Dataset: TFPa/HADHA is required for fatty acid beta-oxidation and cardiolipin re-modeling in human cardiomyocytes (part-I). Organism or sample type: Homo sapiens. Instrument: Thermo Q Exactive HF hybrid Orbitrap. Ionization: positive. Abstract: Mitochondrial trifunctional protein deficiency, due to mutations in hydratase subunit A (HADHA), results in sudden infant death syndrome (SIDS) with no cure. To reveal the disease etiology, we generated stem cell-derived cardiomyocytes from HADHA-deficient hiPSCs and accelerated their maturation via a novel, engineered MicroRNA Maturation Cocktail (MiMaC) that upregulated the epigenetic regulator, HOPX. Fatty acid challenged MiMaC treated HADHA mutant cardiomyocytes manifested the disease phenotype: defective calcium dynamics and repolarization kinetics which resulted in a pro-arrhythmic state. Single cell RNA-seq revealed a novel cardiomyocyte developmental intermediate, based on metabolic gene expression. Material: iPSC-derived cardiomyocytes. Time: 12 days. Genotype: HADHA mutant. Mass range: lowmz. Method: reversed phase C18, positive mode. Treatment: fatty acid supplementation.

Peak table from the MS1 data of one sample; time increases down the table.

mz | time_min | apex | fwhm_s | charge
129.1023 | 9.43 | 6.6e5 | 51 | -
876.8013 | 9.43 | 3.6e5 | 4 | 1
247.1665 | 9.44 | 2.7e5 | 45 | -
899.7100 | 9.45 | 1.1e6 | 10 | -
823.6787 | 9.45 | 8.9e5 | 7 | -
163.1328 | 9.46 | 3.0e6 | 7 | -
214.0706 | 9.47 | 2.4e5 | 4 | -
198.1768 | 9.47 | 2.2e5 | 5 | -
824.6824 | 9.47 | 5.0e5 | 7 | -
900.7137 | 9.48 | 7.2e5 | 9 | -
130.1533 | 9.48 | 2.5e5 | 4 | -
214.9520 | 9.48 | 2.1e5 | 4 | -
888.8013 | 9.49 | 4.6e5 | 10 | -
1004.8640 | 9.49 | 4.6e5 | 5 | -
212.0743 | 9.50 | 4.0e5 | 128 | -
196.1593 | 9.50 | 2.2e5 | 14 | -
902.8168 | 9.51 | 2.5e5 | 8 | 1
1005.8670 | 9.51 | 2.2e5 | 7 | 1
889.8046 | 9.52 | 2.4e5 | 9 | -
964.8326 | 9.52 | 3.8e5 | 12 | 1
818.7234 | 9.53 | 3.1e6 | 20 | 1
213.2321 | 9.53 | 2.1e5 | 4 | -
944.7702 | 9.54 | 1.6e6 | 4 | 1
997.8041 | 9.54 | 8.8e5 | 5 | 1
599.5034 | 9.54 | 7.0e5 | 9 | 1
575.5039 | 9.54 | 4.5e5 | 5 | 1
978.8476 | 9.54 | 2.7e5 | 14 | -
338.3417 | 9.54 | 2.4e5 | 11 | -
383.3309 | 9.55 | 2.9e5 | 4 | -
949.7258 | 9.55 | 2.6e5 | 4 | -
760.5846 | 9.55 | 2.6e5 | 4 | -
371.2405 | 9.55 | 2.2e5 | 8 | -
970.7860 | 9.56 | 1.5e6 | 6 | 1
996.8018 | 9.56 | 1.0e6 | 5 | -
1022.8168 | 9.56 | 3.1e5 | 4 | 1
750.6973 | 9.57 | 2.5e5 | 5 | 1
975.7408 | 9.57 | 2.3e5 | 7 | 1
628.5381 | 9.58 | 2.8e5 | 7 | 1
369.3517 | 9.59 | 4.3e5 | 5 | 1
688.6034 | 9.59 | 4.2e5 | 6 | 1
869.7425 | 9.61 | 1.6e6 | 6 | -
627.5348 | 9.61 | 5.3e5 | 8 | -
873.6949 | 9.61 | 4.7e5 | 5 | -
952.8320 | 9.61 | 2.6e5 | 5 | -
682.6497 | 9.61 | 2.4e5 | 4 | 1
163.1328 | 9.62 | 3.1e6 | 8 | -
409.3828 | 9.62 | 2.1e6 | 5 | 1
708.6655 | 9.62 | 5.6e5 | 5 | 1
447.3471 | 9.62 | 3.1e5 | 23 | -
214.9536 | 9.62 | 2.6e5 | 4 | -
938.8163 | 9.62 | 2.5e5 | 7 | 1
214.0672 | 9.62 | 2.5e5 | 3 | -
213.2315 | 9.62 | 2.4e5 | 4 | -
142.0040 | 9.62 | 2.3e5 | 7 | -
214.1018 | 9.63 | 1.2e6 | 48 | -
214.0740 | 9.63 | 5.1e5 | 14 | -
279.1772 | 9.63 | 3.2e5 | 14 | -
130.1643 | 9.63 | 3.2e5 | 45 | -
214.1088 | 9.63 | 3.0e5 | 13 | -
874.6976 | 9.63 | 3.5e5 | 5 | -
925.8041 | 9.63 | 2.7e5 | 3 | -
153.1386 | 9.63 | 2.3e5 | 23 | -
981.8676 | 9.64 | 2.3e5 | 4 | -
151.0275 | 9.64 | 2.3e5 | 12 | -
797.6627 | 9.65 | 2.9e5 | 4 | -
214.0706 | 9.65 | 2.4e5 | 10 | -
130.1529 | 9.65 | 2.2e5 | 3 | -
213.1910 | 9.65 | 2.2e5 | 12 | -
125.1074 | 9.65 | 5.1e5 | 18 | -
353.2518 | 9.65 | 2.7e5 | 33 | -
149.0161 | 9.65 | 2.4e5 | 4 | -
435.3218 | 9.65 | 2.4e5 | 5 | -
211.1935 | 9.69 | 6.4e5 | 41 | -
149.0163 | 9.69 | 2.4e5 | 3 | -
198.1768 | 9.70 | 2.8e5 | 14 | -
130.1535 | 9.70 | 2.1e5 | 5 | -
990.8493 | 9.71 | 5.9e5 | 5 | 1
925.7257 | 9.71 | 2.7e6 | 6 | -
1042.8803 | 9.71 | 3.1e5 | 4 | -
1056.8948 | 9.72 | 2.7e5 | 4 | -
130.1613 | 9.73 | 6.5e5 | 24 | -
993.8651 | 9.74 | 2.7e5 | 3 | -
849.6944 | 9.74 | 2.9e6 | 6 | 1
926.7291 | 9.74 | 1.9e6 | 6 | -
977.7568 | 9.74 | 1.5e6 | 6 | 1
1016.8649 | 9.74 | 9.7e5 | 4 | 1
914.8176 | 9.74 | 8.8e5 | 5 | -
381.2830 | 9.74 | 8.5e5 | 72 | -
279.1522 | 9.74 | 8.2e5 | 16 | -
1030.8797 | 9.74 | 6.4e5 | 4 | 1
167.0339 | 9.74 | 6.3e5 | 72 | -
928.8305 | 9.74 | 5.9e5 | 6 | 1
1004.8639 | 9.74 | 4.7e5 | 4 | 1
1000.8265 | 9.74 | 4.7e5 | 5 | 1
967.7146 | 9.74 | 4.2e5 | 5 | 1
350.2543 | 9.74 | 3.1e5 | 14 | -
941.6996 | 9.74 | 3.1e5 | 2 | 1
954.7510 | 9.74 | 2.7e5 | 2 | -
1043.8834 | 9.74 | 2.4e5 | 6 | -
163.1328 | 9.75 | 3.2e6 | 4 | -
714.6183 | 9.78 | 6.3e5 | 5 | 1
915.8205 | 9.78 | 5.5e5 | 6 | 1
663.4539 | 9.78 | 2.5e5 | 8 | -
865.6679 | 9.78 | 2.3e5 | 5 | -
130.1532 | 9.78 | 2.2e5 | 4 | -
954.8481 | 9.80 | 6.4e5 | 7 | 1
773.6632 | 9.80 | 5.3e5 | 4 | 1
163.1328 | 9.81 | 3.1e6 | 10 | -
768.7077 | 9.81 | 2.6e6 | 5 | 1
940.8333 | 9.81 | 1.0e6 | 8 | 1
838.7855 | 9.81 | 3.3e5 | 4 | 1
858.7550 | 9.81 | 2.3e5 | 3 | -
891.6843 | 9.81 | 3.3e5 | 6 | 1
878.8170 | 9.83 | 5.3e5 | 7 | 1
214.0800 | 9.84 | 1.3e6 | 27 | -
214.1087 | 9.84 | 2.2e5 | 7 | -
799.6788 | 9.84 | 1.3e6 | 5 | 1
864.8017 | 9.84 | 1.0e6 | 7 | 1
981.8671 | 9.84 | 7.8e5 | 7 | 1
917.6990 | 9.84 | 4.4e5 | 6 | 1
233.1122 | 9.84 | 4.2e5 | 29 | -
130.1533 | 9.84 | 2.3e5 | 6 | -
904.7346 | 9.84 | 2.2e5 | 5 | -
953.8350 | 9.84 | 2.2e5 | 6 | -
966.8487 | 9.85 | 1.8e6 | 6 | 1
224.1885 | 9.85 | 2.9e5 | 5 | -
938.8140 | 9.85 | 2.3e5 | 3 | -
224.4394 | 9.85 | 2.1e5 | 5 | -
980.8636 | 9.87 | 9.7e5 | 8 | -
1008.8857 | 9.87 | 2.2e5 | 5 | -
952.8273 | 9.89 | 4.9e5 | 7 | -
978.8468 | 9.89 | 4.8e5 | 5 | 1
992.8641 | 9.89 | 1.6e6 | 7 | 1
1006.8800 | 9.89 | 1.0e6 | 7 | 1
601.5190 | 9.89 | 6.9e5 | 9 | 1
603.5343 | 9.89 | 4.4e5 | 9 | 1
943.7147 | 9.89 | 4.0e5 | 7 | -
265.1435 | 9.89 | 3.5e5 | 20 | -
230.6923 | 9.89 | 3.4e5 | 6 | -
350.2543 | 9.89 | 3.1e5 | 4 | -
230.9430 | 9.89 | 2.4e5 | 5 | -
130.1613 | 9.90 | 6.1e5 | 25 | -
135.0838 | 9.90 | 5.2e5 | 6 | -
480.3957 | 9.90 | 2.3e5 | 10 | -
825.6942 | 9.92 | 3.0e6 | 5 | 1
890.8174 | 9.92 | 1.7e6 | 5 | 1
998.8171 | 9.92 | 1.4e6 | 4 | 1
904.8329 | 9.92 | 8.4e5 | 6 | 1
1024.8320 | 9.92 | 5.7e5 | 4 | 1
944.7181 | 9.92 | 2.7e5 | 8 | -
978.7601 | 9.92 | 2.6e5 | 4 | -
841.6682 | 9.92 | 2.5e5 | 3 | -
850.7701 | 9.92 | 2.5e5 | 6 | -
1003.7718 | 9.92 | 2.1e5 | 4 | -
205.1811 | 9.92 | 2.1e5 | 5 | -
214.0705 | 9.92 | 3.1e5 | 8 | -
888.7983 | 9.93 | 2.8e5 | 2 | -
135.0837 | 9.94 | 5.4e5 | 4 | -
903.8192 | 9.94 | 2.6e5 | 6 | -
867.6840 | 9.95 | 3.7e5 | 5 | 1
932.8550 | 9.95 | 3.1e5 | 6 | -
909.6687 | 9.95 | 2.1e5 | 4 | -
916.8327 | 9.96 | 2.3e6 | 7 | 1
930.8474 | 9.97 | 1.2e6 | 7 | 1
876.7904 | 9.97 | 4.7e5 | 10 | -
211.6848 | 9.97 | 3.1e5 | 6 | -
880.7356 | 9.97 | 3.1e5 | 5 | -
887.7818 | 9.97 | 2.1e5 | 2 | -
191.0703 | 9.98 | 1.4e6 | 11 | -
752.7127 | 9.98 | 6.2e5 | 4 | 1
893.6997 | 9.98 | 5.9e5 | 5 | -
304.2126 | 9.98 | 3.0e5 | 3 | -
945.7147 | 9.98 | 2.2e5 | 3 | -
956.8639 | 10.00 | 1.9e6 | 5 | 1
879.7315 | 10.00 | 1.5e6 | 5 | -
218.1952 | 10.00 | 3.6e5 | 5 | -
914.8147 | 10.00 | 3.2e5 | 5 | 1
218.0844 | 10.00 | 2.2e5 | 5 | -
942.8484 | 10.00 | 3.2e6 | 5 | 1
218.1885 | 10.00 | 5.6e5 | 5 | -
929.8342 | 10.00 | 4.0e5 | 5 | -
218.4395 | 10.00 | 3.0e5 | 5 | -
940.8308 | 10.00 | 2.9e5 | 7 | -
858.7545 | 10.00 | 2.6e5 | 5 | 1
894.7023 | 10.01 | 4.0e5 | 4 | -
984.8863 | 10.01 | 3.5e5 | 12 | -
905.7468 | 10.02 | 1.3e6 | 10 | 1
970.8711 | 10.02 | 7.1e5 | 4 | -
910.7859 | 10.02 | 4.0e5 | 10 | -
920.7178 | 10.02 | 3.6e5 | 4 | -
898.6818 | 10.02 | 3.4e5 | 4 | -
224.9432 | 10.02 | 3.0e5 | 5 | -
935.6830 | 10.02 | 2.8e5 | 5 | -
961.6987 | 10.02 | 2.7e5 | 5 | 1
369.3515 | 10.02 | 2.8e6 | 5 | 1
884.7705 | 10.02 | 5.4e5 | 5 | 1
214.1053 | 10.02 | 4.7e5 | 55 | -
690.6187 | 10.03 | 2.1e6 | 5 | 1
214.0704 | 10.03 | 2.8e5 | 4 | -
716.6344 | 10.04 | 7.1e5 | 5 | 1
216.9228 | 10.04 | 2.6e5 | 10 | -
419.3154 | 10.04 | 2.2e5 | 2 | -
138.0914 | 10.05 | 2.2e5 | 3 | -
1046.9012 | 10.05 | 2.2e5 | 5 | -
1006.7908 | 10.06 | 3.3e5 | 4 | 1
969.7296 | 10.07 | 2.7e5 | 3 | 1
279.1770 | 10.07 | 2.5e5 | 6 | -
953.7569 | 10.07 | 3.0e6 | 5 | 1
1000.8326 | 10.07 | 3.0e6 | 5 | 1
979.7725 | 10.07 | 2.2e6 | 5 | 1
1018.8801 | 10.07 | 8.5e5 | 7 | 1
1044.8957 | 10.07 | 6.9e5 | 5 | 1
1032.8949 | 10.07 | 5.0e5 | 6 | 1
808.7388 | 10.07 | 4.2e5 | 5 | 1
1058.9107 | 10.07 | 4.0e5 | 4 | 1
1007.8821 | 10.07 | 2.9e5 | 5 | -
911.7886 | 10.07 | 2.5e5 | 7 | -
967.8512 | 10.07 | 2.5e5 | 3 | -
1005.7873 | 10.08 | 4.7e5 | 5 | -
237.1962 | 10.08 | 2.3e5 | 3 | -
995.7455 | 10.08 | 2.1e5 | 4 | -
132.1383 | 10.09 | 8.8e5 | 42 | -
135.0838 | 10.09 | 5.6e5 | 10 | -
130.1647 | 10.09 | 3.4e5 | 19 | -
214.0740 | 10.11 | 4.6e5 | 6 | -
269.2265 | 10.12 | 5.8e5 | 5 | -
852.7128 | 10.12 | 1.5e6 | 4 | -
834.7549 | 10.12 | 1.1e6 | 3 | 1
825.6948 | 10.12 | 8.4e5 | 4 | 1
849.7651 | 10.12 | 7.8e5 | 3 | -
890.8172 | 10.12 | 5.4e5 | 3 | 1
931.8490 | 10.12 | 4.4e5 | 5 | -
904.8293 | 10.12 | 4.2e5 | 3 | 1
955.8507 | 10.12 | 3.8e5 | 3 | -
918.8415 | 10.12 | 3.2e5 | 4 | -
121.0284 | 10.12 | 2.9e5 | 6 | -
867.6837 | 10.12 | 2.6e5 | 5 | -
323.1967 | 10.14 | 3.2e5 | 4 | -
151.0275 | 10.15 | 2.2e5 | 5 | -
862.7777 | 10.15 | 2.2e5 | 5 | -
860.7699 | 10.15 | 1.0e6 | 7 | -
853.7159 | 10.15 | 4.2e5 | 4 | -
213.1909 | 10.15 | 3.0e5 | 5 | -
214.1090 | 10.15 | 2.3e5 | 11 | -
142.0039 | 10.15 | 2.3e5 | 5 | -
214.1462 | 10.15 | 2.2e5 | 9 | -
135.0837 | 10.16 | 5.4e5 | 2 | -
124.0870 | 10.17 | 3.4e5 | 50 | -
153.1386 | 10.18 | 2.2e5 | 3 | -
1034.9099 | 10.19 | 7.7e5 | 8 | -
861.7732 | 10.19 | 6.1e5 | 7 | -
716.6344 | 10.19 | 5.9e5 | 4 | 1
1006.8788 | 10.19 | 3.7e5 | 3 | 1
894.7026 | 10.19 | 2.6e5 | 3 | -
963.8190 | 10.19 | 2.5e5 | 2 | -
971.7384 | 10.20 | 3.9e5 | 5 | -
1036.9166 | 10.20 | 3.0e5 | 2 | -
936.7998 | 10.20 | 2.9e5 | 5 | 1
962.8151 | 10.21 | 3.1e5 | 4 | -
956.8617 | 10.22 | 1.6e6 | 6 | -
1022.9017 | 10.22 | 5.2e5 | 8 | 1
237.6998 | 10.22 | 4.0e5 | 7 | -
237.7069 | 10.22 | 2.3e5 | 9 | -
965.8284 | 10.23 | 2.6e5 | 6 | -
945.7298 | 10.24 | 6.6e5 | 9 | 1
1008.8950 | 10.24 | 2.3e6 | 8 | 1
1020.8945 | 10.24 | 1.9e6 | 7 | 1
224.6922 | 10.24 | 1.8e6 | 5 | 2
224.9430 | 10.24 | 1.1e6 | 5 | -
224.6993 | 10.24 | 1.0e6 | 5 | 2
231.4467 | 10.24 | 9.4e5 | 5 | -
980.8628 | 10.24 | 8.0e5 | 8 | 1
1026.8489 | 10.24 | 7.9e5 | 7 | 1
919.7157 | 10.24 | 7.6e5 | 7 | 1
957.7783 | 10.24 | 7.5e5 | 10 | -
224.9500 | 10.24 | 6.4e5 | 5 | -
940.8299 | 10.24 | 6.3e5 | 5 | 1
218.1884 | 10.24 | 5.9e5 | 5 | -
961.6985 | 10.24 | 4.0e5 | 3 | -
218.4395 | 10.24 | 3.9e5 | 5 | -
218.1950 | 10.24 | 3.6e5 | 5 | -
988.7182 | 10.24 | 3.0e5 | 7 | -
237.9508 | 10.24 | 3.0e5 | 7 | -
931.7613 | 10.25 | 1.8e6 | 8 | -
231.1959 | 10.25 | 1.4e6 | 6 | 2
886.7848 | 10.25 | 9.9e5 | 12 | -
231.2033 | 10.25 | 7.6e5 | 5 | -
231.4541 | 10.25 | 5.0e5 | 6 | -
131.1627 | 10.26 | 2.6e6 | 3 | -
924.8880 | 10.27 | 6.9e5 | 5 | -
932.7654 | 10.27 | 5.8e5 | 5 | -
578.5225 | 10.27 | 2.8e5 | 9 | -
924.9094 | 10.28 | 8.4e5 | 6 | -
880.8305 | 10.28 | 7.2e5 | 4 | 1
1035.9128 | 10.28 | 5.5e5 | 7 | -
854.7621 | 10.28 | 4.6e5 | 2 | 1
987.7150 | 10.28 | 3.3e5 | 4 | -
199.1813 | 10.28 | 2.3e5 | 4 | -
666.6181 | 10.29 | 3.1e6 | 3 | 1
866.8172 | 10.29 | 2.1e6 | 4 | 1
479.3925 | 10.29 | 1.5e6 | 80 | 1
907.8506 | 10.29 | 1.2e6 | 5 | 1
801.6947 | 10.29 | 9.9e5 | 4 | 1
205.6848 | 10.29 | 7.3e5 | 5 | -
523.4723 | 10.29 | 5.6e5 | 3 | -
1046.9092 | 10.29 | 4.5e5 | 3 | 1
603.5341 | 10.29 | 4.4e5 | 6 | -
879.8184 | 10.29 | 4.4e5 | 6 | -
205.9359 | 10.29 | 3.8e5 | 5 | -
350.2540 | 10.29 | 3.6e5 | 2 | -
967.8484 | 10.29 | 3.5e5 | 3 | -
750.5574 | 10.29 | 3.3e5 | 3 | -
338.2324 | 10.29 | 3.1e5 | 8 | -
242.1206 | 10.29 | 6.2e5 | 2 | -
982.7906 | 10.29 | 6.1e5 | 5 | -
843.6838 | 10.29 | 3.5e5 | 3 | -
828.7126 | 10.31 | 2.4e6 | 4 | 1
906.8466 | 10.31 | 2.0e6 | 5 | -
880.7758 | 10.31 | 1.1e6 | 3 | 1
895.8409 | 10.31 | 2.2e5 | 4 | -
911.6829 | 10.31 | 2.7e5 | 3 | -
142.0038 | 10.31 | 2.6e5 | 3 | -
932.8101 | 10.31 | 2.4e5 | 3 | -
906.7909 | 10.32 | 8.4e5 | 4 | 1
549.4876 | 10.32 | 5.9e5 | 5 | 1
205.6909 | 10.32 | 4.1e5 | 5 | -
905.8330 | 10.33 | 9.4e5 | 5 | -
144.1747 | 10.33 | 7.9e5 | 195 | -
869.6995 | 10.33 | 6.8e5 | 4 | 1
230.1401 | 10.33 | 3.5e5 | 6 | -
247.1665 | 10.33 | 3.5e5 | 3 | -
212.1886 | 10.34 | 1.7e6 | 6 | 2
551.5040 | 10.34 | 4.9e5 | 5 | -
693.6368 | 10.34 | 4.5e5 | 4 | -
464.3732 | 10.34 | 3.8e5 | 2 | -
212.4393 | 10.34 | 1.0e6 | 5 | -
889.7947 | 10.34 | 5.6e5 | 4 | -
912.8003 | 10.35 | 1.1e6 | 11 | 1
212.1951 | 10.35 | 1.0e6 | 6 | 2
304.2136 | 10.35 | 6.1e5 | 4 | -
890.8140 | 10.35 | 5.3e5 | 4 | -
938.8151 | 10.36 | 8.2e5 | 5 | -
895.7152 | 10.36 | 8.0e5 | 6 | 1
212.4458 | 10.36 | 6.3e5 | 5 | -
575.5036 | 10.36 | 7.8e5 | 5 | 1
577.5195 | 10.36 | 6.8e5 | 5 | -
887.7884 | 10.36 | 6.1e5 | 14 | -
218.6923 | 10.37 | 2.7e6 | 5 | 2
916.8289 | 10.37 | 8.1e5 | 4 | 1
924.7460 | 10.37 | 2.5e5 | 4 | -
692.6340 | 10.38 | 9.2e5 | 6 | -
984.8947 | 10.38 | 3.1e6 | 8 | -
218.6992 | 10.38 | 1.7e6 | 5 | 2
218.9431 | 10.38 | 1.6e6 | 5 | -
930.8465 | 10.38 | 1.6e6 | 6 | 1
225.4468 | 10.38 | 1.3e6 | 7 | -
225.2032 | 10.38 | 1.2e6 | 8 | 2
218.9500 | 10.38 | 1.1e6 | 5 | -
214.1017 | 10.38 | 9.3e5 | 3 | -
304.2086 | 10.38 | 8.0e5 | 6 | -
601.5185 | 10.38 | 7.7e5 | 5 | 1
939.8212 | 10.38 | 4.7e5 | 6 | -
158.0232 | 10.38 | 2.4e5 | 14 | -
937.6992 | 10.38 | 2.4e5 | 6 | -
225.1960 | 10.39 | 2.1e6 | 8 | 2
986.9019 | 10.39 | 1.1e6 | 7 | -
1020.8961 | 10.39 | 8.9e5 | 5 | -
225.4539 | 10.39 | 8.8e5 | 8 | -
915.8134 | 10.39 | 7.3e5 | 2 | -
941.8263 | 10.39 | 5.9e5 | 3 | -
942.8428 | 10.39 | 5.4e5 | 8 | -
603.5346 | 10.41 | 3.0e5 | 3 | -
214.1017 | 10.42 | 9.4e5 | 4 | -
170.0964 | 10.42 | 3.3e5 | 2 | -
1008.8082 | 10.42 | 2.9e5 | 7 | -
166.0973 | 10.42 | 2.4e5 | 4 | -
985.8973 | 10.43 | 2.3e6 | 8 | -
956.7744 | 10.43 | 1.1e6 | 5 | -
957.8683 | 10.43 | 8.3e5 | 8 | -
1046.9111 | 10.43 | 5.9e5 | 3 | 1
1034.9126 | 10.43 | 4.6e5 | 3 | 1
780.7437 | 10.43 | 3.4e5 | 4 | -
718.6501 | 10.43 | 3.1e6 | 4 | 1
908.8089 | 10.43 | 7.3e5 | 4 | 1
963.7157 | 10.43 | 4.1e5 | 6 | 1
857.7789 | 10.43 | 3.8e5 | 4 | -
943.8489 | 10.43 | 3.1e5 | 5 | -
1060.9263 | 10.43 | 2.7e5 | 7 | -
415.2116 | 10.43 | 2.7e5 | 3 | -
232.1194 | 10.44 | 1.2e6 | 22 | -
135.0837 | 10.44 | 5.5e5 | 6 | -
923.7357 | 10.45 | 2.2e5 | 5 | -
772.6821 | 10.46 | 2.8e5 | 4 | -
1007.8024 | 10.46 | 4.2e5 | 7 | -
965.8329 | 10.46 | 3.3e5 | 2 | -
269.2263 | 10.47 | 2.7e6 | 3 | 1
1028.8640 | 10.47 | 1.2e6 | 5 | 1
981.7867 | 10.47 | 1.2e6 | 9 | 1
921.7297 | 10.47 | 8.3e5 | 7 | -
856.7759 | 10.47 | 4.8e5 | 4 | -
